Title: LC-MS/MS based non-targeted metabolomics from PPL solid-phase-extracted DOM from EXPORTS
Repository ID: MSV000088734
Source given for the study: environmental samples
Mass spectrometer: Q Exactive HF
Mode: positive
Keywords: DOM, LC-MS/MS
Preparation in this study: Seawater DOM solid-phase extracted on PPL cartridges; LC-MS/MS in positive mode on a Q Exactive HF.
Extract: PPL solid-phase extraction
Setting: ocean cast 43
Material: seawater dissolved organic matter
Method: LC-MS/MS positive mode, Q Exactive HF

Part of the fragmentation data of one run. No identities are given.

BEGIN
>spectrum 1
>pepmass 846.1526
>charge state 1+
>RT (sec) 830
74.0970 [4.2]
198.9648 [13.9]
224.2344 [5.7]
242.9546 [7.3]
311.0905 [11.0]
355.0813 [18.2]
399.1818 [4.5]
467.2059 [100.0]
476.2641 [3.7]
491.2489 [3.8]
END

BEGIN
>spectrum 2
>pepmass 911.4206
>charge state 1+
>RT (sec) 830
198.9647 [35.8]
217.7729 [2.3]
217.7985 [2.9]
242.9549 [14.7]
311.0898 [20.1]
355.0799 [35.5]
467.2052 [100.0]
END

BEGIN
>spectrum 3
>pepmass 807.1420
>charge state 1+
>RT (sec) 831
62.9824 [2.0]
198.9647 [16.1]
242.9551 [9.2]
303.3250 [2.1]
311.0899 [12.9]
355.0804 [18.6]
467.2050 [100.0]
END

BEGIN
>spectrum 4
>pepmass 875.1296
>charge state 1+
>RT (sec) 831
62.9824 [3.1]
198.9650 [11.3]
224.2242 [3.3]
242.9545 [7.4]
311.0906 [10.5]
355.0798 [18.8]
467.2055 [100.0]
END

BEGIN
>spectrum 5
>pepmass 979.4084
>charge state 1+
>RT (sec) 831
198.9651 [24.7]
242.9549 [13.4]
303.3401 [6.4]
311.0899 [17.0]
355.0792 [23.3]
467.1301 [4.4]
467.2051 [100.0]
675.2541 [2.1]
END

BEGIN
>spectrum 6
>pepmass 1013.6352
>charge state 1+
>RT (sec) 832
74.0970 [67.5]
129.9877 [5.6]
202.9621 [82.5]
220.9727 [100.0]
226.9515 [11.6]
265.9619 [8.3]
315.0872 [8.2]
333.0977 [60.1]
445.2236 [78.4]
467.2043 [10.7]
END

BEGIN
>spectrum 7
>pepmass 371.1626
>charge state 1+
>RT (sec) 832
177.7927 [5.1]
206.7771 [5.5]
271.7160 [5.2]
303.3255 [19.0]
371.1625 [100.0]
END

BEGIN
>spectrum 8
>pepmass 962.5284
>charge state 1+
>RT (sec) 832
198.9644 [19.1]
202.9628 [8.1]
220.9732 [9.5]
242.9547 [10.2]
311.0893 [11.8]
333.1004 [5.1]
353.8351 [3.2]
355.0806 [23.6]
445.2262 [4.3]
467.2053 [100.0]
END

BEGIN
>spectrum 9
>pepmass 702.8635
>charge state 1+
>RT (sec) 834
90.9772 [68.8]
129.9878 [3.6]
158.9642 [54.8]
226.9516 [100.0]
265.9611 [2.0]
294.9384 [3.0]
303.3342 [3.9]
362.9264 [5.8]
467.2039 [2.6]
END

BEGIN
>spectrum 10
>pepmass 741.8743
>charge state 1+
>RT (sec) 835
62.9824 [12.0]
90.9771 [67.2]
118.1555 [6.0]
129.9877 [100.0]
158.9641 [52.3]
197.9748 [25.0]
224.2203 [5.8]
224.2453 [5.8]
226.9516 [92.2]
265.9621 [98.9]
END

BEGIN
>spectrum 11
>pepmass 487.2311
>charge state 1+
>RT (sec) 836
74.0970 [5.9]
107.0079 [0.7]
142.9387 [19.6]
224.2409 [0.8]
319.2212 [1.2]
363.2494 [1.5]
367.2814 [7.2]
383.2749 [1.4]
407.2736 [3.3]
487.2314 [100.0]
END

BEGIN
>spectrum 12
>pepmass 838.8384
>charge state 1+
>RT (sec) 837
90.9771 [44.8]
158.9641 [48.4]
226.9514 [100.0]
294.9388 [5.6]
362.9261 [19.4]
430.9137 [6.0]
END

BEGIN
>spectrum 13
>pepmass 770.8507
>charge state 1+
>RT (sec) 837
90.9771 [41.3]
158.9641 [43.3]
195.0031 [5.1]
226.9514 [100.0]
294.9390 [3.9]
362.9260 [10.9]
430.9160 [2.3]
END

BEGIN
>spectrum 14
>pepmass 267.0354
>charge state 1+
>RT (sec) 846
73.0474 [100.0]
73.9142 [5.3]
91.0579 [88.1]
211.0276 [6.7]
227.0219 [14.2]
229.0020 [36.0]
247.0130 [9.5]
252.9833 [31.2]
265.0208 [18.1]
267.0342 [23.5]
END

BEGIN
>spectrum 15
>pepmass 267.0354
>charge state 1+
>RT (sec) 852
73.0474 [100.0]
91.0579 [87.6]
225.0427 [6.5]
227.0220 [13.5]
229.0016 [37.8]
247.0126 [6.7]
251.0034 [8.5]
252.9832 [26.9]
265.0197 [21.4]
267.0353 [20.9]
END

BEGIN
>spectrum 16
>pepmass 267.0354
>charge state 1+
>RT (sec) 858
73.0474 [100.0]
91.0578 [88.1]
211.0269 [8.0]
227.0226 [10.8]
229.0013 [33.3]
247.0121 [6.1]
251.0040 [7.6]
252.9832 [26.6]
265.0192 [21.7]
267.0351 [21.7]
END

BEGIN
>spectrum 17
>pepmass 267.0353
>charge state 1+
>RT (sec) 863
73.0474 [100.0]
91.0578 [89.8]
211.0271 [6.4]
225.0430 [6.5]
227.0228 [10.9]
229.0014 [38.4]
251.0038 [8.7]
252.9836 [22.9]
265.0194 [24.5]
267.0347 [26.0]
END

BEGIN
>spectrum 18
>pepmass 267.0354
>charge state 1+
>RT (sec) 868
73.0474 [100.0]
91.0578 [90.8]
227.0222 [13.3]
229.0014 [39.2]
247.0117 [7.2]
248.9891 [5.6]
251.0038 [7.5]
252.9831 [27.5]
265.0197 [22.1]
267.0341 [16.8]
END

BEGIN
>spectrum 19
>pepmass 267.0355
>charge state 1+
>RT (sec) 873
73.0474 [100.0]
91.0579 [93.8]
225.0419 [6.3]
227.0225 [10.7]
229.0015 [37.9]
247.0118 [6.1]
251.0050 [7.9]
252.9835 [23.3]
265.0198 [20.9]
267.0349 [19.0]
END

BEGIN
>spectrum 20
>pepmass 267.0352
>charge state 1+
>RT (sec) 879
73.0474 [100.0]
91.0578 [88.1]
211.0271 [6.2]
227.0225 [10.0]
229.0013 [41.4]
247.0125 [6.0]
251.0053 [7.4]
252.9829 [27.2]
265.0197 [25.2]
267.0352 [20.6]
END

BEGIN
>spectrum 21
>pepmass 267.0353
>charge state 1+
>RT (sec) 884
73.0474 [100.0]
91.0578 [85.7]
225.0428 [6.2]
227.0225 [10.9]
229.0015 [32.0]
247.0118 [6.7]
251.0043 [7.7]
252.9834 [25.9]
265.0204 [21.7]
267.0353 [18.6]
END

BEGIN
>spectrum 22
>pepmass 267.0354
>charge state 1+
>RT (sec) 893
73.0474 [100.0]
91.0579 [88.4]
211.0278 [6.3]
227.0226 [10.9]
229.0015 [34.3]
247.0107 [7.0]
251.0047 [8.5]
252.9833 [26.8]
265.0201 [19.9]
267.0354 [22.2]
END

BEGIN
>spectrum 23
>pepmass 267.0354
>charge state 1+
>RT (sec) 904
73.0474 [100.0]
91.0579 [86.6]
211.0274 [5.7]
227.0221 [11.3]
229.0015 [36.0]
247.0131 [6.3]
251.0043 [7.7]
252.9834 [25.4]
265.0202 [22.0]
267.0355 [22.1]
END

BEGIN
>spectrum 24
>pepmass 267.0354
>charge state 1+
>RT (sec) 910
73.0474 [100.0]
91.0578 [90.6]
225.0424 [6.0]
227.0226 [10.3]
229.0013 [36.3]
248.9882 [6.5]
251.0040 [7.3]
252.9831 [29.6]
265.0193 [22.0]
267.0348 [21.0]
END

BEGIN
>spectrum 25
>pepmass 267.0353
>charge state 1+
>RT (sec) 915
73.0474 [100.0]
91.0579 [88.1]
211.0271 [5.2]
225.0431 [6.2]
227.0218 [10.4]
229.0014 [33.4]
251.0038 [6.1]
252.9833 [25.1]
265.0199 [20.7]
267.0354 [21.8]
END

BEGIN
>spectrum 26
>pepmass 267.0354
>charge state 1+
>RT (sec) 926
73.0474 [100.0]
91.0579 [91.3]
211.0271 [7.1]
225.0430 [6.6]
227.0220 [11.5]
229.0015 [37.1]
251.0039 [9.1]
252.9832 [26.5]
265.0196 [20.4]
267.0352 [21.0]
END

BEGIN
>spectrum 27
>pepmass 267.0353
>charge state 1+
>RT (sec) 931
73.0474 [100.0]
91.0578 [97.3]
225.0419 [8.9]
227.0222 [13.0]
229.0015 [39.6]
247.0128 [6.3]
251.0043 [9.4]
252.9831 [25.0]
265.0197 [23.6]
267.0350 [21.5]
END

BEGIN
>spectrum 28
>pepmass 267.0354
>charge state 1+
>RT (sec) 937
73.0474 [100.0]
91.0579 [93.6]
225.0428 [6.8]
227.0222 [12.7]
229.0014 [38.8]
247.0116 [6.9]
251.0047 [8.2]
252.9833 [29.7]
265.0201 [24.5]
267.0352 [22.8]
END

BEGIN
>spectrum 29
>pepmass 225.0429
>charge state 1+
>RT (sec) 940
78.9373 [2.5]
91.0574 [3.3]
211.0108 [3.8]
225.0428 [100.0]
END

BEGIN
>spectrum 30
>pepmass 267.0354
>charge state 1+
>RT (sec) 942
73.0474 [100.0]
91.0579 [91.0]
225.0422 [7.2]
227.0222 [11.6]
229.0016 [36.9]
247.0132 [6.4]
251.0045 [8.0]
252.9837 [27.1]
265.0196 [23.5]
267.0351 [21.4]
END

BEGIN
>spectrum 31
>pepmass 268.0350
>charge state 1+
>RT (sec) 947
71.0057 [14.2]
73.0474 [100.0]
74.0471 [22.7]
74.0511 [14.0]
91.0579 [87.2]
92.0574 [16.3]
230.0023 [36.0]
253.9835 [36.0]
266.0195 [26.6]
268.0361 [24.4]
END

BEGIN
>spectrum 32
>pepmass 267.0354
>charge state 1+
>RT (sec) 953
73.0474 [100.0]
91.0578 [88.4]
225.0428 [5.3]
227.0218 [10.5]
229.0013 [33.0]
248.9888 [4.9]
251.0038 [8.3]
252.9832 [25.4]
265.0194 [20.9]
267.0345 [21.8]
END

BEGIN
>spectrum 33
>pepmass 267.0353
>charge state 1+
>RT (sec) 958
73.0474 [100.0]
91.0578 [85.5]
225.0424 [6.0]
227.0224 [9.3]
229.0013 [34.1]
247.0126 [5.6]
251.0051 [7.9]
252.9833 [25.2]
265.0195 [22.2]
267.0353 [21.7]
END
